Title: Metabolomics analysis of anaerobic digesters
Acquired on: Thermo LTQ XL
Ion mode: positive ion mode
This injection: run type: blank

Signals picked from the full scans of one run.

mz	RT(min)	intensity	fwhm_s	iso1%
79.989	23.64	1.1e6	7	-
123.091	23.67	4.2e5	4	-
79.989	23.68	1.1e6	4	-
59.060	23.70	1.5e6	5	-
59.060	23.76	1.4e6	4	-
164.110	23.79	5.7e6	21	-
59.060	23.79	1.5e6	4	-
60.044	23.82	4.2e5	7	-
79.989	23.85	1.1e6	9	-
59.060	23.91	1.4e6	7	1
79.989	23.92	9.8e5	5	-
200.023	23.92	5.7e5	208	-
60.044	23.95	3.8e5	5	-
164.110	23.97	4.9e6	4	-
79.989	24.04	1.1e6	13	-
155.154	24.04	6.6e5	3	-
60.044	24.04	4.1e5	4	-
123.091	24.04	4.0e5	14	-
59.060	24.06	1.7e6	4	-
59.060	24.09	1.6e6	5	-
345.134	24.09	4.9e5	5	9
287.081	24.09	4.4e5	5	8
59.060	24.13	1.6e6	11	-
79.989	24.15	1.0e6	4	-
60.044	24.15	3.6e5	6	-
200.023	24.16	6.1e5	7	-
164.110	24.18	5.2e6	3	-
60.044	24.21	4.0e5	15	-
79.989	24.24	9.0e5	5	-
155.154	24.31	1.2e6	3	-
79.989	24.31	1.1e6	11	-
345.134	24.31	4.6e5	4	-
59.060	24.33	1.7e6	5	-
59.060	24.34	1.5e6	4	-
164.110	24.39	5.5e6	22	-
59.060	24.43	1.6e6	7	1
79.989	24.43	1.1e6	5	-
60.044	24.45	3.8e5	7	-
79.989	24.48	1.1e6	17	-
79.989	24.51	9.9e5	4	-
